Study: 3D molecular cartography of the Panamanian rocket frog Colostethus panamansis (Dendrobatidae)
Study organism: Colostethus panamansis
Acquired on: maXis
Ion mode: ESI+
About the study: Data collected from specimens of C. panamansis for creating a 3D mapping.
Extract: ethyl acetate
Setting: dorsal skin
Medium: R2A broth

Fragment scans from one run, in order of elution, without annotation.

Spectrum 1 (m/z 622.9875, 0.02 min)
strong (>30%): 477.9883 540.0051 558.0167
medium (5-30%): 289.9424 331.9552 351.9591 353.9582 393.9695 413.9771 415.9716 455.9874 457.9828 475.9936 541.0072

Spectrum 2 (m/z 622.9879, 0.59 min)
strong (>30%): 477.9894 540.0057 558.0164
medium (5-30%): 289.9437 331.9542 351.9605 353.9551 393.9704 413.9773 415.9725 455.9872 457.9826 475.9924 541.0089

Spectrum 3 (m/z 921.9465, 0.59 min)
strong (>30%): 302.1357 514.5359 622.0196 729.9031 847.8509 870.8799
medium (5-30%): 333.8946 592.6793 746.9759 789.9761 847.6403 885.9686

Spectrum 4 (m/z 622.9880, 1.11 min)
strong (>30%): 477.9899 540.0061 558.0163
medium (5-30%): 289.9427 331.9536 333.9471 351.9600 393.9691 413.9772 415.9709 455.9872 457.9854 475.9920 541.0079

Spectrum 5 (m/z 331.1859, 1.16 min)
strong (>30%): 118.0867 155.0807 214.1291
medium (5-30%): 127.0913 156.0755 172.0851 172.9756 186.9920 197.1161 215.1284 240.8834 254.0074 283.0337
weak (<5%): 235.9157

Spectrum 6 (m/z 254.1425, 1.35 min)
strong (>30%): 195.1114
medium (5-30%): 98.0607 125.0707 152.1092 166.1326 167.1179 168.1184 169.1326 194.1267 194.9430 196.1200 197.1282
weak (<5%): 184.9558 237.1303

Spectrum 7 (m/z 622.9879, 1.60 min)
strong (>30%): 477.9899 540.0056 558.0171
medium (5-30%): 269.9381 289.9419 331.9524 351.9599 393.9690 413.9765 415.9711 455.9879 457.9821 475.9933 541.0067

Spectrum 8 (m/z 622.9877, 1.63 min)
strong (>30%): 477.9891 540.0062 558.0168
medium (5-30%): 289.9411 331.9534 351.9594 393.9707 395.9637 413.9758 415.9706 455.9873 475.9960 541.0098 559.0180

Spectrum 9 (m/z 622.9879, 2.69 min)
strong (>30%): 477.9885 540.0059 558.0167
medium (5-30%): 289.9424 331.9516 351.9599 393.9702 413.9757 415.9719 455.9867 457.9812 475.9931 478.9917 541.0086

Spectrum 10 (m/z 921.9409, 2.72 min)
strong (>30%): 301.0907 303.9068 566.6666 644.0390 698.5281 764.7764

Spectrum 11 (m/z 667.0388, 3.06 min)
strong (>30%): 622.0284
medium (5-30%): 540.0029 623.0291
weak (<5%): 413.9700 475.9867 477.9896 624.0389

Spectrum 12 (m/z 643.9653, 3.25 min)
strong (>30%): 224.9223 255.8284 327.7699 440.7880 468.8498 497.8104 583.7192 639.9792

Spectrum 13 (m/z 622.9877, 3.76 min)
strong (>30%): 477.9891 540.0059 558.0165
medium (5-30%): 289.9408 331.9531 333.9492 351.9604 393.9708 413.9764 415.9738 455.9870 475.9929 541.0090
weak (<5%): 457.9872

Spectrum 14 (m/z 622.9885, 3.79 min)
strong (>30%): 477.9893 540.0057
medium (5-30%): 289.9413 331.9533 351.9599 353.9565 393.9700 413.9767 415.9726 455.9875 457.9838 475.9949 541.0110 558.0159

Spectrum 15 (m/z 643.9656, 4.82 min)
strong (>30%): 135.1151 543.8297 555.6880 571.7390

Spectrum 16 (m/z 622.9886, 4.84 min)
strong (>30%): 477.9893 540.0055 558.0169
medium (5-30%): 289.9428 331.9551 351.9603 353.9547 393.9715 413.9756 415.9719 455.9873 457.9829 475.9936 541.0093

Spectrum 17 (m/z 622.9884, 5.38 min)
strong (>30%): 477.9882 540.0060 558.0156
medium (5-30%): 289.9426 331.9538 351.9608 393.9702 413.9766 415.9732 455.9872 457.9815 475.9945 478.9893 541.0081

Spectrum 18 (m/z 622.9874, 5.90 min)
strong (>30%): 477.9900 540.0059 558.0170
medium (5-30%): 289.9425 331.9543 351.9593 393.9714 413.9751 415.9729 455.9872 457.9818 475.9921 478.9898 541.0091

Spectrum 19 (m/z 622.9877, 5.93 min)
strong (>30%): 477.9883 540.0049 558.0172
medium (5-30%): 289.9405 331.9530 333.9485 351.9608 393.9714 413.9764 415.9704 455.9857 457.9841 475.9935 541.0092

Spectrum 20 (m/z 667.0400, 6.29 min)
strong (>30%): 622.0287
medium (5-30%): 540.0053 623.0342
weak (<5%): 308.9276 361.9720 394.9950 475.9836 518.7696 545.0758 558.0241

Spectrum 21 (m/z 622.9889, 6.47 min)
strong (>30%): 477.9899 540.0054 558.0159
medium (5-30%): 289.9432 331.9525 351.9598 353.9565 373.9644 393.9706 413.9769 415.9727 455.9868 475.9937 541.0075

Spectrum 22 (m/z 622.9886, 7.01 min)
strong (>30%): 477.9890 540.0070 558.0139
medium (5-30%): 289.9469 331.9545 351.9609 393.9714 413.9780 415.9727 455.9872 475.9935 478.9875 541.0070
weak (<5%): 457.9886

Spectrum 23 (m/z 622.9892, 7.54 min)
strong (>30%): 477.9881 540.0057 558.0161
medium (5-30%): 289.9424 331.9536 351.9600 393.9708 395.9646 413.9788 415.9725 455.9870 457.9840 475.9943 541.0073

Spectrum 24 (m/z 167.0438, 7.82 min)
strong (>30%): 151.0230 152.0244
medium (5-30%): 109.0553 109.0775 114.9515 114.9894 131.1226 133.0156 134.0109 139.1217 149.0425 150.0441 152.0471 156.9966

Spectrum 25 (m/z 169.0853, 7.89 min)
strong (>30%): 133.0128 151.0232
medium (5-30%): 105.0681 113.1076 122.9941 123.0947 124.1025 133.9515 139.1234 152.0232 153.0191 157.0078 167.0537

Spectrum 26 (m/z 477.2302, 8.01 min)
strong (>30%): 432.2044 433.2075
medium (5-30%): 110.0730 163.1115 191.1096 219.1033 250.9566 294.1689 295.1709 339.2250 348.6618 418.1852 430.2166 434.1987

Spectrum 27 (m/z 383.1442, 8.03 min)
strong (>30%): 258.1223
medium (5-30%): 110.0709 131.0481 230.1081 236.1190 259.1259 310.1543 311.1519 314.1128 315.1110 355.1741 365.1692
weak (<5%): 235.1149 339.1788

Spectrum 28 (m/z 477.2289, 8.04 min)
strong (>30%): 294.1697 432.2052
medium (5-30%): 120.0791 153.1123 189.0853 191.1061 266.1732 312.1828 337.8364 339.2307 390.2264 414.1913 432.1532 433.2064

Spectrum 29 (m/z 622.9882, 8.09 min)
strong (>30%): 477.9887 540.0059 558.0182
medium (5-30%): 287.9483 289.9431 331.9539 333.9500 351.9610 393.9700 413.9774 415.9725 455.9875 475.9937 541.0095

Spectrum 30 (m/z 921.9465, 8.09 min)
strong (>30%): 237.1253 267.0800 363.0389 570.0314 578.0248 589.8119 603.1186 622.0290 623.6391 664.0049 686.9373 771.1935 833.8806 834.3195

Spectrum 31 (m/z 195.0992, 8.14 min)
strong (>30%): 98.0602
medium (5-30%): 97.8520 99.0621 116.9943 122.0604 124.1170 128.0587 131.9167 136.0462 158.9306 167.0197 171.0221 189.0440 193.0896

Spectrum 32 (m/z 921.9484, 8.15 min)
strong (>30%): 203.0842 297.1544 341.9296 448.9624 551.1776 590.8285 622.0228 622.3123 644.0138 653.0669 667.1732 807.8883 824.1937 858.5267

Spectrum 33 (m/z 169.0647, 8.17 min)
strong (>30%): 115.0514 133.0148 142.0634 151.0226 152.9989 167.0571
medium (5-30%): 106.9982 116.0561 134.0252 153.0189

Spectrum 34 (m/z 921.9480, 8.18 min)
strong (>30%): 173.0754 223.1025 229.0546 260.1312 305.1432 463.5314 566.8574 599.5252 622.0181 647.0636 648.7786 663.0966 686.5429 774.7628

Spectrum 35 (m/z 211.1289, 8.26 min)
strong (>30%): 97.0753
medium (5-30%): 95.8886 109.0538 111.0488 119.0670 133.0006 137.1095 154.0710 163.0396 184.9618 186.9332 195.0968 202.9635 204.9684

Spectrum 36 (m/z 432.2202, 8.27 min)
strong (>30%): 137.0707 182.1299 249.1614 294.2254
medium (5-30%): 137.1033 138.0749 209.0349 221.1373 221.1651 250.1576 307.0696 322.8228 387.2084 388.1853

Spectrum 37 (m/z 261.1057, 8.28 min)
strong (>30%): 107.0505 113.0729 136.0749 154.0724
medium (5-30%): 108.0522 113.1106 119.0478 137.0786 147.0392 153.0681 155.0832 164.0692 188.1064 244.0978

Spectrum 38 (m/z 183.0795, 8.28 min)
strong (>30%): 115.0535 116.0613 168.0691
medium (5-30%): 116.9742 124.9909 142.0585 142.0796 148.9649 154.9983 155.0702 167.0280 167.0674 181.0744

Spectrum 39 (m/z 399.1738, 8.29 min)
strong (>30%): 258.1263 259.1196 314.1162
medium (5-30%): 122.1383 243.1169 246.9817 257.0020 262.1010 293.0004 315.1105 326.1891 339.2603 371.2142 382.1743

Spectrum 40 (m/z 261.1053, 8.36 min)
strong (>30%): 98.0620 107.0502 136.0763 155.0835
medium (5-30%): 113.0714 114.0540 119.0501 137.0770 147.0426 153.0629 154.0714 188.1084 234.1310
weak (<5%): 130.0623

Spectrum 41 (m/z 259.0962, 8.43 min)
strong (>30%): 120.0818 170.0690 187.1233
medium (5-30%): 103.0548 121.0826 132.0532 158.0966 160.1127 170.1011 170.1441 193.0677 197.1292 215.1214 229.1104

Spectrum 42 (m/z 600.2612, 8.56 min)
strong (>30%): 153.1382 181.1342 209.1284 263.1395 338.1716
medium (5-30%): 210.1322 217.1348 264.1503 310.1936
weak (<5%): 153.8064 182.1346 278.0582 299.0624 322.9961

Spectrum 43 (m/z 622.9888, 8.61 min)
strong (>30%): 477.9890 540.0055 558.0169
medium (5-30%): 289.9427 331.9541 351.9591 393.9694 413.9770 415.9738 455.9866 457.9886 475.9932 478.9892 541.0068

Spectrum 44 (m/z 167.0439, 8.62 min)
strong (>30%): 133.0135 151.0256
medium (5-30%): 103.0537 120.9412 123.0673 134.0128 135.0956 149.0452 150.9732 152.0287 153.0292

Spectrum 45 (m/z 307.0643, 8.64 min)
strong (>30%): 123.0790 124.0870 184.0051 204.0423 241.1117
medium (5-30%): 95.0628 96.0714 120.0430 122.0624 136.0373 186.0329 205.0505 213.1120 231.1386

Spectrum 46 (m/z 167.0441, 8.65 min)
strong (>30%): 115.0060 133.0128 139.1198 151.0253
medium (5-30%): 114.9569 116.0025 120.0758 123.0859 124.0926 135.9518 151.0038 165.1093 165.1508

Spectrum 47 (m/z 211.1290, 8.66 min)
strong (>30%): 138.1283 154.0737 183.1512
medium (5-30%): 114.0912 120.0451 126.0762 127.0862 153.0706 155.0835 155.1522 166.1177 184.1511 194.1177
weak (<5%): 194.9974

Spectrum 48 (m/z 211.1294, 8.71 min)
strong (>30%): 114.0918 138.1282 154.0741 166.1226 183.1491 194.1187
medium (5-30%): 110.0551 112.0269 127.0889 139.1291 155.0742 155.1511 184.1520 195.1209

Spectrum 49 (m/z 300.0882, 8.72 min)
strong (>30%): 152.0569
medium (5-30%): 103.0562 153.0401 153.0588 187.1101 211.1030 212.0831 230.0894 255.0856 255.1740
weak (<5%): 135.0281 136.0555 159.9886 196.1305

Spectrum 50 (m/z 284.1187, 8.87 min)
strong (>30%): 103.0536 130.0668 137.0463
medium (5-30%): 107.0516 121.0653 125.0703 131.0478 137.0239 139.0513 184.1149 196.0902 240.0954 253.9269 282.0882

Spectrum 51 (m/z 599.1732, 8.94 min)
strong (>30%): 301.0722 321.1331
medium (5-30%): 124.9899 177.0879 218.0733 235.0913 319.0996 322.1256 341.1905 371.0686 456.1626 499.9418 580.1793 596.8720

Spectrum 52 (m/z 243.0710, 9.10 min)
strong (>30%): 172.0874 198.0662 216.0764
medium (5-30%): 130.0636 145.0730 170.0705 173.0873 174.0948 190.1003 197.0830 199.0691 200.0819 217.0736
weak (<5%): 171.0727

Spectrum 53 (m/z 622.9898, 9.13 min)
strong (>30%): 477.9887 540.0060
medium (5-30%): 289.9435 290.9273 331.9533 351.9580 393.9688 413.9757 415.9719 455.9856 457.9831 475.9926 541.0089 558.0161

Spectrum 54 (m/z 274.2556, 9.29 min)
strong (>30%): 256.2620
medium (5-30%): 103.0966 106.0886 135.9721 143.0887 168.0707 187.1324 188.1430 212.2391 219.0931 230.2435 240.9634 241.2356 257.2679

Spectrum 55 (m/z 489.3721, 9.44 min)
strong (>30%): 444.3499
medium (5-30%): 111.1188 140.9169 187.0748 258.9524 266.9130 315.0771 345.0506 417.0438 426.3432 442.3282 445.3513 446.3438 471.3962

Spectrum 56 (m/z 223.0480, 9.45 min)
strong (>30%): 117.0678 139.9591 140.0931 149.0262 155.9773 159.1190 168.9085 189.0230 190.9993 207.0282 208.0287 209.0349 210.0073

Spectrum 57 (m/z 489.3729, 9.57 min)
strong (>30%): 444.3500
medium (5-30%): 135.0824 145.0318 209.1173 210.0678 251.1026 260.8985 287.0919 331.1466 369.2955 426.3473 436.6808 445.3510 446.3526

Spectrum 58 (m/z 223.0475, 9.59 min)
strong (>30%): 190.9985 209.0102
medium (5-30%): 111.0587 115.0237 135.0444 158.9733 175.9669 187.1087 188.0644 196.9730 198.9778 207.0020 207.0497 207.1065

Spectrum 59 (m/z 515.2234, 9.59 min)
strong (>30%): 153.1277 161.0673 185.0784 189.0473 211.0268 211.9575 247.9875 259.0439 281.1404 307.0569 353.1155 353.1935 394.1094 504.2649

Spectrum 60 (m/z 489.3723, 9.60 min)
strong (>30%): 444.3491
medium (5-30%): 159.0452 426.3333 445.3528 446.3448
weak (<5%): 165.9519 180.0694 188.0027 209.1175 211.1544 351.2700 404.0287 443.3487 444.2148

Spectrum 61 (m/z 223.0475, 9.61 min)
strong (>30%): 191.0018 205.0772 207.0330 208.0294 209.0075
medium (5-30%): 117.0647 143.0155 153.0630 169.0377 179.1240 181.0110 210.0726

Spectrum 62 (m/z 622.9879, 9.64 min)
strong (>30%): 477.9898 540.0054 558.0162
medium (5-30%): 289.9445 331.9531 351.9605 353.9533 393.9701 413.9766 415.9731 455.9873 457.9836 475.9957 541.0095

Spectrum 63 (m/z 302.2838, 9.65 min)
strong (>30%): 106.0869 284.2945
medium (5-30%): 101.0651 135.1165 137.0986 149.9403 179.0089 215.0697 235.1656 240.2791 243.2844 246.1016 258.2764 285.3007

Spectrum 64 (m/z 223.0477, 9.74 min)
strong (>30%): 134.0970 177.1395 207.0319 209.0152
medium (5-30%): 107.0803 121.0986 122.0335 149.0980 165.9536 169.0320 183.0805 203.9018 210.0038 217.0160

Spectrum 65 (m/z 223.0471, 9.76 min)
strong (>30%): 121.0781 132.9590 151.0276 158.9294 171.0186 177.1427 178.0970 179.0980 181.0985 199.0378 207.0307 208.1103 209.0161 211.0091

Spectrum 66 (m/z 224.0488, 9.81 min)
strong (>30%): 164.0516 179.0359 191.0031 191.9952 207.0312 209.0103
medium (5-30%): 119.0851 160.9582 176.9314 182.0807 188.9697 190.1213 195.0903 210.2000

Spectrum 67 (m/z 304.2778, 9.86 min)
strong (>30%): 212.2363
medium (5-30%): 134.1111 170.0954 171.1192 185.0556 213.2381
weak (<5%): 138.0509 164.0754 191.0555 194.0358 201.0468 252.1172 284.2957 286.2196

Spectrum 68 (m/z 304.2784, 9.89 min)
strong (>30%): 212.2371
medium (5-30%): 109.1030 176.0676 187.0928 213.2414 222.1190 228.1261 230.0392
weak (<5%): 111.0459 160.1242 167.0663 211.0781 267.1632 302.3090

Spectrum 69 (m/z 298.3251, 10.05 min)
strong (>30%): 158.1895 186.2176
medium (5-30%): 107.0881 109.0673 140.1373 141.1301 165.0977 181.9770 184.1995 188.2258 197.1512 249.0607 282.2870 282.3142

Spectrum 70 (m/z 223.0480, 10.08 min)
strong (>30%): 191.0033 207.0326 209.0132 210.0126
medium (5-30%): 151.0786 165.0225 166.0209 169.0290 176.9805 190.0217 192.0022 200.9721 208.0306 211.0020

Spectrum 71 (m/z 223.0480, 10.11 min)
strong (>30%): 191.0014 207.0297 208.0338 209.0103 210.0134
medium (5-30%): 99.0412 147.0124 171.0163 178.1252 188.1116 189.0240 192.0000 196.9762 213.0077

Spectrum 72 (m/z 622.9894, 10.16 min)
strong (>30%): 477.9893 540.0046 558.0159
medium (5-30%): 331.9528 351.9577 352.9396 393.9734 413.9764 415.9716 455.9864 457.9789 475.9951 478.9848 541.0101

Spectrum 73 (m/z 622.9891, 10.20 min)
strong (>30%): 477.9882 540.0059 558.0156
medium (5-30%): 289.9445 331.9535 351.9606 393.9703 413.9761 415.9742 455.9855 457.9807 475.9964 541.0093 559.0224

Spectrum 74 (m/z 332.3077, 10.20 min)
strong (>30%): 240.2666
medium (5-30%): 105.0370 133.0710 136.1102 183.1011 186.1147 220.0537 225.0425 226.0486 227.0447 241.2734 330.2081 330.2980 330.3273

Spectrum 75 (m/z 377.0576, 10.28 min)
strong (>30%): 302.0915 362.0564
medium (5-30%): 121.0264 123.0489 138.0406 150.9866 187.0217 245.0912 260.0326 273.0858 286.0519 286.0939 303.0924 304.0970

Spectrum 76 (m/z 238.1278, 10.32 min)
strong (>30%): 136.1099 178.1226
medium (5-30%): 109.0621 119.0838 129.0737 135.0797 140.9742 148.0724 149.0954 150.1301 165.0980 177.1254 179.1299
weak (<5%): 210.9129

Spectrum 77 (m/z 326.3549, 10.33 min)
strong (>30%): 186.2215 310.3080
medium (5-30%): 139.0797 166.0809 184.2099 224.0674 226.1328 232.0723 235.2124 267.1260 279.1472 279.2060 306.0690 311.3165

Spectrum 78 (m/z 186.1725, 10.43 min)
strong (>30%): 116.1068 116.9730
medium (5-30%): 116.0569 128.0942 132.0758 148.9548 160.0365 161.1055 171.0784 184.0568

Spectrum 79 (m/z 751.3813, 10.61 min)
strong (>30%): 437.1932 438.1967
medium (5-30%): 335.2211 337.2298 749.2571
weak (<5%): 207.1019 261.0222 301.1751 319.2054 339.2792 353.0626 354.0625 659.2637 749.1484

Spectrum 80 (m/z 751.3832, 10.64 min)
strong (>30%): 437.1919
medium (5-30%): 335.2223 337.2372 438.1954 439.2003 749.2650
weak (<5%): 119.0847 226.9564 238.9505 279.1911 333.1990 338.2648 339.2454 437.1396

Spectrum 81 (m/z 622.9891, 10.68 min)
strong (>30%): 477.9882 540.0060 558.0161
medium (5-30%): 289.9426 331.9516 353.9532 393.9710 413.9751 415.9724 455.9854 457.9827 475.9956 478.9848 541.0082

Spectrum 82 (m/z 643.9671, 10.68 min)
strong (>30%): 437.1925
medium (5-30%): 123.0427 174.9760 197.0227 321.1777 323.2532 395.2626 438.1985 439.2034 440.1956 458.2350 493.0722 560.9897 571.2078

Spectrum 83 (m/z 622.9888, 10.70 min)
strong (>30%): 477.9898 540.0073 558.0172
medium (5-30%): 289.9404 329.9593 331.9528 351.9605 393.9695 413.9789 415.9728 455.9871 457.9838 475.9942 541.0078

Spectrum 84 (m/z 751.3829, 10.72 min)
strong (>30%): 437.1945
medium (5-30%): 335.2197 337.2358 438.1928 638.2325 749.2578
weak (<5%): 149.0933 327.2454 329.0970 491.1051 510.9620 531.0848 591.5332 651.2824

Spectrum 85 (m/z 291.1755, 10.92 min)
strong (>30%): 249.1846
medium (5-30%): 233.1548 250.1873
weak (<5%): 135.0838 169.0840 191.1025 213.0469 217.1214 219.1427 234.1567 247.1401

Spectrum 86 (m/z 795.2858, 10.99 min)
strong (>30%): 237.1085 321.2386 337.2362 390.3220 479.2463 659.3263 705.3389
medium (5-30%): 222.0862 233.1094 271.1527 317.2046 339.2393 538.0564 554.8788

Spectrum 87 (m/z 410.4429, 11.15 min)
strong (>30%): 118.0904 140.9666 155.0204 158.9789 171.0129 172.0122 173.0120 174.9710 186.2204
medium (5-30%): 221.1882 228.1325 232.1015 285.0148 378.7346

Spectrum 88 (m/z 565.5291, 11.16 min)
strong (>30%): 282.2780 310.3094
medium (5-30%): 216.0903 228.1011 281.2937 283.2858 284.2944 299.3083 309.3206 311.3155 323.2514 327.3411 495.2554 562.3229

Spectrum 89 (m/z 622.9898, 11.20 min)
strong (>30%): 477.9901 540.0049 558.0146
medium (5-30%): 289.9451 331.9532 351.9624 393.9709 395.9599 413.9766 415.9701 455.9888 475.9942 541.0101 559.0165

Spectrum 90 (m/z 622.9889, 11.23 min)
strong (>30%): 393.9705 477.9907 540.0070 558.0195
medium (5-30%): 289.9411 291.9391 331.9538 413.9722 414.9683 415.9724 455.9863 475.9936 479.0037 541.0091

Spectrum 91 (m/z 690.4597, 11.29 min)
strong (>30%): 549.4896 550.4857
medium (5-30%): 177.0575 187.8099 237.2291 294.2746 311.1835 321.2421 343.1268 379.1698 514.3947 523.1384 551.4932 552.5022
